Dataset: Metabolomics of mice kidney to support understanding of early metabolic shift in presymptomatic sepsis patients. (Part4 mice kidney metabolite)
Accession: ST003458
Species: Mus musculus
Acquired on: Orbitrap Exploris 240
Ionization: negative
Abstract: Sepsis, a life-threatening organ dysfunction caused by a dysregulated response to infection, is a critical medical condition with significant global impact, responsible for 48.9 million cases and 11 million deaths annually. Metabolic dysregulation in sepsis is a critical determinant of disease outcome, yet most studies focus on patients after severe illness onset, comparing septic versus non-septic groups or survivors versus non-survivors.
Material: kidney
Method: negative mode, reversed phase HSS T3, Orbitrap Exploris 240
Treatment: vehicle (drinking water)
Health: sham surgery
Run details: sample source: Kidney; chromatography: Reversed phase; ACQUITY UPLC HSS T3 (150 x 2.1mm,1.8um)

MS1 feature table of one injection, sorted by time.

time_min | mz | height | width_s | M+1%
5.57 | 374.049 | 1.1e5 | 3 | 23
5.57 | 610.137 | 1.1e5 | 3 | -
5.57 | 345.178 | 1.1e5 | 3 | -
5.57 | 294.030 | 1.0e5 | 3 | -
5.57 | 472.077 | 1.0e5 | 3 | -
5.57 | 399.114 | 1.0e5 | 3 | -
5.57 | 297.939 | 9.8e4 | 3 | -
5.57 | 421.927 | 9.6e4 | 3 | -
5.57 | 175.942 | 9.1e4 | 7 | -
5.57 | 293.938 | 8.1e4 | 3 | -
5.57 | 487.202 | 8.0e4 | 3 | -
5.57 | 442.052 | 7.3e4 | 3 | -
5.57 | 301.933 | 7.1e4 | 3 | -
5.57 | 256.973 | 7.0e4 | 3 | -
5.57 | 382.062 | 6.9e4 | 3 | -
5.57 | 308.007 | 6.2e4 | 4 | -
5.57 | 117.056 | 6.0e4 | 3 | -
5.57 | 189.940 | 6.0e4 | 6 | -
5.59 | 265.004 | 5.1e5 | 4 | -
5.59 | 542.061 | 4.7e5 | 4 | 26
5.59 | 511.108 | 3.1e5 | 2 | -
5.59 | 496.055 | 2.7e5 | 4 | -
5.59 | 630.182 | 2.5e5 | 3 | -
5.59 | 254.976 | 1.7e5 | 5 | -
5.59 | 244.130 | 1.6e5 | 3 | -
5.59 | 312.951 | 1.6e5 | 3 | -
5.59 | 303.072 | 1.3e5 | 3 | -
5.59 | 377.989 | 1.1e5 | 5 | -
5.59 | 322.980 | 9.6e4 | 3 | -
5.59 | 532.032 | 9.1e4 | 3 | -
5.59 | 253.968 | 9.0e4 | 3 | -
5.59 | 280.041 | 8.8e4 | 4 | -
5.59 | 441.045 | 7.8e4 | 4 | -
5.59 | 575.006 | 7.5e4 | 3 | -
5.59 | 464.044 | 7.3e4 | 3 | -
5.59 | 128.035 | 7.0e4 | 3 | -
5.59 | 316.963 | 6.1e4 | 4 | -
5.60 | 298.965 | 2.6e5 | 3 | -
5.60 | 392.035 | 2.1e5 | 2 | -
5.60 | 376.981 | 1.7e5 | 3 | -
5.60 | 367.961 | 1.5e5 | 4 | -
5.60 | 382.006 | 1.4e5 | 2 | -
5.60 | 288.937 | 1.3e5 | 5 | -
5.60 | 641.376 | 1.2e5 | 3 | 57
5.60 | 354.999 | 1.2e5 | 5 | -
5.60 | 466.242 | 1.1e5 | 3 | -
5.60 | 455.932 | 9.8e4 | 5 | -
5.60 | 300.963 | 7.9e4 | 3 | -
5.60 | 290.934 | 7.5e4 | 5 | -
5.60 | 359.230 | 7.3e4 | 3 | -
5.60 | 306.999 | 7.1e4 | 5 | -
5.60 | 630.866 | 6.8e4 | 3 | -
5.61 | 415.231 | 1.4e5 | 3 | 20
5.61 | 143.935 | 9.3e4 | 42 | -
5.61 | 109.029 | 8.6e4 | 3 | -
5.61 | 321.972 | 6.4e4 | 3 | -
5.61 | 665.320 | 6.2e4 | 3 | -
5.61 | 158.908 | 6.0e4 | 5 | -
5.62 | 137.899 | 2.7e5 | 11 | -
5.62 | 286.177 | 9.0e4 | 3 | -
5.63 | 258.146 | 2.3e5 | 5 | 10
5.63 | 216.981 | 1.5e5 | 4 | -
5.63 | 197.902 | 1.4e5 | 11 | -
5.63 | 316.151 | 7.9e4 | 3 | -
5.63 | 172.830 | 7.8e4 | 12 | -
5.63 | 304.097 | 6.3e4 | 3 | -
5.63 | 153.900 | 6.2e4 | 12 | -
5.63 | 223.902 | 6.2e4 | 11 | -
5.63 | 248.904 | 5.9e4 | 11 | -
5.64 | 346.047 | 1.0e5 | 3 | -
5.64 | 336.018 | 1.0e5 | 3 | -
5.64 | 325.990 | 1.0e5 | 3 | -
5.64 | 332.183 | 6.3e4 | 3 | -
5.64 | 327.987 | 5.9e4 | 3 | -
5.65 | 354.144 | 5.2e5 | 3 | 13
5.65 | 432.160 | 5.1e5 | 3 | 17
5.65 | 381.163 | 1.5e5 | 3 | -
5.65 | 274.141 | 1.5e5 | 3 | -
5.65 | 318.167 | 1.3e5 | 3 | -
5.65 | 134.988 | 7.0e4 | 13 | -
5.66 | 239.053 | 1.9e5 | 4 | -
5.66 | 170.833 | 1.3e5 | 13 | -
5.66 | 168.836 | 9.0e4 | 12 | -
5.66 | 745.301 | 7.7e4 | 3 | -
5.67 | 424.057 | 1.3e5 | 3 | -
5.67 | 404.000 | 1.2e5 | 2 | 34
5.67 | 317.126 | 1.1e5 | 3 | -
5.67 | 414.029 | 8.6e4 | 3 | -
5.69 | 187.109 | 3.6e5 | 3 | -
5.69 | 341.984 | 2.0e5 | 3 | 12
5.69 | 316.036 | 1.8e5 | 3 | -
5.69 | 331.112 | 9.5e4 | 3 | -
5.69 | 308.005 | 6.5e4 | 3 | -
5.69 | 272.162 | 6.4e4 | 3 | -
5.70 | 421.194 | 2.6e5 | 3 | -
5.70 | 306.008 | 2.2e5 | 3 | -
5.70 | 434.172 | 1.9e5 | 3 | -
5.70 | 748.437 | 1.6e5 | 3 | 42
5.70 | 500.054 | 1.0e5 | 3 | -
5.70 | 492.247 | 9.0e4 | 3 | -
5.70 | 510.082 | 7.2e4 | 3 | -
5.70 | 502.050 | 6.8e4 | 3 | -
5.70 | 474.106 | 6.8e4 | 3 | -
5.71 | 102.949 | 3.2e5 | 15 | -
5.71 | 126.881 | 2.3e5 | 9 | -
5.71 | 136.910 | 2.1e5 | 36 | -
5.71 | 444.210 | 1.1e5 | 3 | -
5.71 | 326.830 | 9.7e4 | 11 | 14
5.71 | 238.969 | 8.8e4 | 3 | -
5.71 | 233.012 | 7.9e4 | 3 | -
5.72 | 316.188 | 4.1e5 | 3 | -
5.72 | 541.263 | 3.6e5 | 3 | 25
5.72 | 221.843 | 1.4e5 | 11 | -
5.72 | 332.183 | 1.3e5 | 3 | -
5.72 | 167.928 | 1.1e5 | 11 | -
5.72 | 231.871 | 8.0e4 | 13 | -
5.72 | 197.890 | 6.8e4 | 11 | -
5.72 | 257.913 | 6.7e4 | 11 | -
5.72 | 240.855 | 6.3e4 | 11 | -
5.73 | 655.379 | 3.5e5 | 3 | 34
5.73 | 609.373 | 2.4e5 | 3 | 36
5.73 | 180.900 | 2.0e5 | 12 | -
5.73 | 170.871 | 2.0e5 | 12 | -
5.73 | 645.350 | 1.5e5 | 3 | -
5.73 | 346.162 | 1.4e5 | 3 | -
5.73 | 231.135 | 1.3e5 | 3 | -
5.73 | 238.858 | 9.8e4 | 11 | -
5.73 | 182.897 | 7.5e4 | 12 | -
5.73 | 149.887 | 6.6e4 | 12 | -
5.73 | 569.342 | 6.1e4 | 3 | -
5.73 | 163.941 | 6.1e4 | 12 | -
5.74 | 131.035 | 3.6e5 | 3 | -
5.74 | 217.866 | 3.6e5 | 11 | -
5.74 | 127.870 | 3.5e5 | 11 | -
5.74 | 219.845 | 2.0e5 | 11 | -
5.74 | 207.837 | 2.0e5 | 11 | -
5.74 | 205.840 | 1.8e5 | 11 | -
5.74 | 183.848 | 1.8e5 | 12 | -
5.74 | 164.836 | 1.6e5 | 17 | -
5.74 | 217.018 | 1.5e5 | 3 | -
5.74 | 128.878 | 1.5e5 | 13 | -
5.74 | 172.868 | 1.3e5 | 12 | -
5.74 | 307.856 | 1.0e5 | 12 | -
5.74 | 255.900 | 1.0e5 | 3 | -
5.74 | 256.955 | 1.0e5 | 13 | -
5.74 | 197.808 | 8.6e4 | 11 | -
5.74 | 338.136 | 8.5e4 | 3 | -
5.74 | 161.850 | 8.3e4 | 6 | -
5.74 | 193.877 | 7.4e4 | 13 | -
5.74 | 213.915 | 6.9e4 | 10 | -
5.74 | 219.863 | 6.5e4 | 11 | -
5.74 | 209.834 | 6.3e4 | 10 | -
5.74 | 238.875 | 6.1e4 | 10 | -
5.74 | 511.793 | 6.1e4 | 16 | -
5.75 | 162.839 | 4.7e5 | 13 | -
5.75 | 160.842 | 4.6e5 | 13 | -
5.75 | 229.874 | 2.0e5 | 11 | -
5.75 | 211.918 | 2.0e5 | 11 | -
5.75 | 371.266 | 1.5e5 | 3 | -
5.75 | 757.364 | 1.3e5 | 3 | 39
5.75 | 712.473 | 1.3e5 | 3 | -
5.75 | 157.872 | 1.2e5 | 16 | -
5.75 | 185.845 | 1.2e5 | 11 | -
5.75 | 261.007 | 1.1e5 | 3 | -
5.75 | 163.847 | 8.3e4 | 11 | -
5.75 | 189.858 | 7.8e4 | 13 | -
5.75 | 255.822 | 7.3e4 | 11 | -
5.75 | 192.993 | 7.2e4 | 12 | -
5.75 | 248.887 | 6.9e4 | 11 | -
5.75 | 257.819 | 6.8e4 | 12 | -
5.75 | 129.867 | 6.0e4 | 5 | -
5.75 | 195.811 | 6.0e4 | 13 | -
5.76 | 102.949 | 2.8e5 | 7 | -
5.76 | 385.162 | 2.0e5 | 3 | -
5.76 | 187.861 | 1.3e5 | 13 | -
5.76 | 370.155 | 7.1e4 | 3 | -
5.76 | 620.378 | 5.9e4 | 3 | -
5.78 | 279.135 | 2.2e5 | 3 | -
5.78 | 857.438 | 7.2e4 | 3 | -
5.78 | 620.270 | 6.7e4 | 2 | -
5.78 | 273.109 | 6.0e4 | 3 | -
5.79 | 155.874 | 1.9e5 | 24 | -
5.79 | 421.210 | 1.7e5 | 3 | -
5.79 | 277.119 | 1.5e5 | 5 | 18
5.79 | 346.962 | 7.9e4 | 3 | -
5.79 | 822.400 | 7.5e4 | 3 | -
5.79 | 358.071 | 6.4e4 | 3 | -
5.80 | 308.989 | 5.2e5 | 4 | -
5.80 | 344.965 | 4.8e5 | 4 | -
5.80 | 259.130 | 3.9e5 | 3 | 16
5.80 | 281.099 | 3.5e5 | 3 | -
5.80 | 194.046 | 3.4e5 | 3 | -
5.80 | 318.029 | 3.0e5 | 3 | -
5.80 | 543.108 | 2.9e5 | 3 | -
5.80 | 254.080 | 2.9e5 | 3 | -
5.80 | 709.236 | 2.9e5 | 3 | -
5.80 | 317.020 | 2.8e5 | 4 | -
5.80 | 272.023 | 2.6e5 | 3 | -
5.80 | 710.242 | 2.2e5 | 3 | -
5.80 | 301.026 | 1.9e5 | 3 | -
5.80 | 380.942 | 1.7e5 | 4 | -
5.80 | 286.091 | 1.7e5 | 3 | -
5.80 | 288.067 | 1.5e5 | 4 | -
5.80 | 378.945 | 1.4e5 | 4 | -
5.80 | 146.082 | 1.3e5 | 3 | -
5.80 | 329.998 | 1.2e5 | 4 | -
5.80 | 244.100 | 1.2e5 | 3 | -
5.80 | 566.145 | 1.2e5 | 3 | -
5.80 | 100.004 | 1.2e5 | 3 | -
5.80 | 445.200 | 1.1e5 | 3 | -
5.80 | 461.172 | 1.1e5 | 3 | -
5.80 | 529.106 | 1.1e5 | 3 | -
5.80 | 530.168 | 1.0e5 | 3 | -
5.80 | 477.257 | 9.7e4 | 3 | -
5.80 | 304.996 | 9.3e4 | 3 | -
5.80 | 353.967 | 9.2e4 | 3 | -
5.80 | 417.953 | 8.9e4 | 3 | -
5.80 | 366.982 | 8.8e4 | 3 | -
5.80 | 347.031 | 8.8e4 | 3 | -
5.80 | 313.026 | 8.8e4 | 3 | -
5.80 | 370.995 | 8.3e4 | 3 | 36
5.80 | 256.077 | 8.3e4 | 3 | -
5.80 | 386.016 | 8.0e4 | 3 | -
5.80 | 365.974 | 7.6e4 | 3 | -
5.80 | 403.069 | 7.5e4 | 3 | -
5.80 | 351.970 | 7.3e4 | 3 | -
5.80 | 219.101 | 7.1e4 | 3 | -
5.80 | 402.979 | 6.8e4 | 3 | -
5.80 | 341.981 | 6.2e4 | 3 | -
5.80 | 354.078 | 6.0e4 | 3 | -
5.81 | 230.997 | 2.3e5 | 3 | -
5.81 | 431.178 | 2.0e5 | 3 | -
5.81 | 507.131 | 1.6e5 | 3 | -
5.81 | 359.973 | 1.0e5 | 3 | -
5.81 | 380.031 | 8.9e4 | 3 | -
5.81 | 589.286 | 7.9e4 | 3 | -
5.81 | 615.290 | 7.1e4 | 3 | -
5.81 | 385.008 | 6.6e4 | 5 | -
5.81 | 547.237 | 6.5e4 | 3 | -
5.82 | 247.112 | 3.2e5 | 3 | 10
5.82 | 370.002 | 8.7e4 | 3 | -
5.82 | 482.025 | 6.3e4 | 3 | -
5.83 | 286.177 | 9.5e4 | 3 | -
5.84 | 358.198 | 3.1e5 | 3 | 12
5.84 | 332.031 | 2.0e5 | 3 | -
5.84 | 322.003 | 1.7e5 | 3 | -
5.84 | 311.974 | 1.6e5 | 3 | -
5.84 | 313.971 | 8.5e4 | 3 | -
5.84 | 287.034 | 6.4e4 | 3 | -
5.85 | 549.235 | 2.8e5 | 3 | 28
5.85 | 531.279 | 2.3e5 | 3 | -
5.85 | 245.114 | 1.8e5 | 3 | -
5.85 | 344.182 | 1.2e5 | 2 | -
5.85 | 509.123 | 1.1e5 | 2 | -
5.85 | 657.358 | 9.9e4 | 3 | -
5.85 | 457.189 | 9.4e4 | 3 | -
5.85 | 298.141 | 8.7e4 | 3 | -
5.85 | 366.015 | 8.0e4 | 3 | -
5.85 | 227.104 | 7.0e4 | 3 | -
5.85 | 355.987 | 6.3e4 | 2 | -
5.86 | 327.986 | 4.6e5 | 3 | -
5.86 | 301.049 | 3.6e5 | 3 | -
5.86 | 300.041 | 3.3e5 | 3 | -
5.86 | 542.750 | 3.2e5 | 3 | 56
5.86 | 66.152 | 3.1e5 | 2 | -
5.86 | 291.021 | 2.7e5 | 3 | -
5.86 | 535.220 | 2.3e5 | 3 | -
5.86 | 695.283 | 1.9e5 | 3 | 45
5.86 | 473.147 | 1.9e5 | 3 | -
5.86 | 326.997 | 1.8e5 | 3 | -
5.86 | 522.242 | 1.8e5 | 2 | -
5.86 | 269.112 | 1.7e5 | 3 | -
5.86 | 290.013 | 1.6e5 | 3 | -
5.86 | 344.051 | 1.6e5 | 3 | -
5.86 | 328.994 | 1.5e5 | 3 | -
5.86 | 202.122 | 1.4e5 | 2 | -
5.86 | 317.093 | 1.2e5 | 3 | -
5.86 | 303.050 | 1.2e5 | 3 | -
5.86 | 157.135 | 1.2e5 | 3 | -
5.86 | 467.262 | 1.1e5 | 3 | -
5.86 | 420.235 | 1.1e5 | 3 | -
5.86 | 342.052 | 9.6e4 | 3 | -
5.86 | 571.262 | 9.0e4 | 3 | 70
5.86 | 663.345 | 8.9e4 | 3 | -
5.86 | 359.024 | 8.8e4 | 3 | -
5.86 | 130.087 | 8.8e4 | 3 | -
5.86 | 329.984 | 8.1e4 | 3 | -
5.86 | 414.034 | 8.1e4 | 3 | -
5.86 | 348.995 | 8.0e4 | 3 | -
5.86 | 293.018 | 7.6e4 | 3 | -
5.86 | 369.037 | 7.5e4 | 3 | -
5.86 | 66.263 | 7.4e4 | 3 | -
5.87 | 486.179 | 1.5e5 | 2 | -
5.87 | 384.073 | 1.2e5 | 3 | -
5.87 | 446.979 | 9.0e4 | 3 | -
5.87 | 334.023 | 6.8e4 | 3 | -
5.89 | 302.172 | 4.3e5 | 3 | 16
5.89 | 365.168 | 3.8e5 | 3 | -
5.89 | 348.177 | 3.7e5 | 3 | -
5.89 | 330.052 | 3.6e5 | 3 | -
5.89 | 102.949 | 2.9e5 | 4 | -
5.89 | 534.315 | 2.0e5 | 3 | -
5.89 | 272.162 | 2.0e5 | 3 | -
5.89 | 628.290 | 2.0e5 | 3 | 85
5.89 | 345.128 | 2.0e5 | 3 | -
5.89 | 522.156 | 1.7e5 | 3 | -
5.89 | 500.284 | 7.2e4 | 3 | -
5.89 | 288.157 | 6.7e4 | 3 | -
5.90 | 320.023 | 3.4e5 | 3 | 12
5.90 | 356.000 | 2.0e5 | 3 | 18
5.90 | 304.130 | 1.6e5 | 3 | -
5.90 | 520.289 | 1.5e5 | 3 | -
5.90 | 202.018 | 1.2e5 | 3 | -
5.90 | 299.123 | 7.3e4 | 3 | -
5.90 | 138.907 | 7.1e4 | 23 | -
5.91 | 221.842 | 1.1e5 | 6 | -
5.91 | 279.084 | 9.4e4 | 3 | -
5.91 | 170.833 | 8.8e4 | 7 | -
5.91 | 724.820 | 7.3e4 | 4 | 78
5.91 | 248.887 | 7.2e4 | 12 | -
5.92 | 215.868 | 4.6e5 | 11 | -
5.92 | 125.873 | 4.5e5 | 11 | -
5.92 | 217.866 | 3.0e5 | 7 | -
5.92 | 127.870 | 2.7e5 | 11 | -
5.92 | 227.894 | 2.7e5 | 15 | -
5.92 | 229.874 | 2.0e5 | 11 | -
5.92 | 211.918 | 1.9e5 | 11 | -
5.92 | 180.973 | 1.8e5 | 20 | -
5.92 | 219.845 | 1.6e5 | 7 | -
5.92 | 239.903 | 1.6e5 | 20 | -
5.92 | 677.332 | 1.6e5 | 3 | 78
5.92 | 205.840 | 1.5e5 | 5 | -
5.92 | 207.837 | 1.3e5 | 5 | -
5.92 | 167.928 | 1.1e5 | 11 | -
5.92 | 197.902 | 1.0e5 | 11 | -
5.92 | 564.279 | 7.5e4 | 3 | -
5.92 | 213.915 | 7.0e4 | 15 | -
5.92 | 257.913 | 6.6e4 | 19 | -
5.92 | 459.171 | 6.2e4 | 3 | -
5.93 | 257.969 | 6.2e4 | 3 | -
5.94 | 711.284 | 5.3e5 | 3 | 77
5.94 | 93.035 | 2.4e5 | 3 | -
5.94 | 345.178 | 2.0e5 | 3 | 16
5.94 | 497.237 | 1.7e5 | 3 | -
5.94 | 302.136 | 1.5e5 | 3 | -
5.94 | 284.125 | 1.2e5 | 3 | -
5.94 | 949.475 | 8.1e4 | 3 | -
5.94 | 238.858 | 7.8e4 | 11 | -
5.94 | 910.465 | 7.5e4 | 3 | -
5.94 | 358.198 | 7.1e4 | 5 | -
5.94 | 546.272 | 7.0e4 | 3 | -
5.94 | 308.967 | 6.7e4 | 3 | -
5.94 | 343.129 | 6.6e4 | 3 | -
5.95 | 364.049 | 5.3e5 | 3 | 12
5.95 | 354.020 | 3.4e5 | 3 | -
5.95 | 253.119 | 2.8e5 | 3 | -
5.95 | 356.017 | 2.1e5 | 3 | 34
5.95 | 355.028 | 1.3e5 | 3 | -
5.95 | 311.107 | 1.2e5 | 3 | -
5.95 | 329.081 | 1.1e5 | 3 | -
5.95 | 276.102 | 1.1e5 | 3 | -
5.95 | 558.236 | 9.3e4 | 2 | -
5.95 | 826.935 | 8.4e4 | 3 | -
5.95 | 215.997 | 8.0e4 | 3 | -
5.95 | 444.211 | 6.7e4 | 3 | -
5.95 | 297.143 | 6.7e4 | 3 | -
5.95 | 685.401 | 6.2e4 | 3 | -
5.96 | 664.348 | 1.3e5 | 3 | 60
5.96 | 248.079 | 1.2e5 | 3 | -
5.96 | 294.085 | 1.0e5 | 3 | -
5.96 | 372.944 | 9.5e4 | 3 | -
5.96 | 382.972 | 8.2e4 | 3 | -
5.96 | 393.001 | 6.3e4 | 3 | -
5.96 | 362.071 | 6.2e4 | 3 | -
5.97 | 700.364 | 3.6e5 | 3 | 36
5.97 | 678.278 | 2.4e5 | 3 | 35
5.97 | 314.136 | 2.0e5 | 3 | -
5.97 | 422.194 | 8.8e4 | 3 | -
5.97 | 707.840 | 8.5e4 | 3 | 75
5.99 | 373.123 | 2.4e5 | 3 | -
5.99 | 330.204 | 1.9e5 | 3 | 17
5.99 | 241.119 | 1.6e5 | 3 | -
5.99 | 358.047 | 1.3e5 | 3 | -
5.99 | 281.112 | 9.9e4 | 3 | -
5.99 | 348.018 | 9.5e4 | 3 | -
5.99 | 313.049 | 9.1e4 | 3 | -
5.99 | 865.383 | 7.0e4 | 3 | -
6.00 | 868.413 | 2.8e5 | 3 | 104
6.00 | 408.178 | 6.6e4 | 3 | -
6.01 | 589.740 | 6.4e4 | 3 | 73
6.02 | 359.107 | 2.3e5 | 3 | -
6.02 | 474.257 | 2.1e5 | 3 | -
6.02 | 130.087 | 1.8e5 | 4 | -
6.02 | 267.096 | 9.4e4 | 3 | -
6.02 | 344.031 | 9.2e4 | 3 | -
6.02 | 345.039 | 8.3e4 | 3 | -
6.02 | 530.247 | 7.8e4 | 3 | -
6.02 | 471.208 | 6.7e4 | 3 | -
6.02 | 334.002 | 6.4e4 | 3 | -
6.02 | 210.077 | 5.9e4 | 3 | -
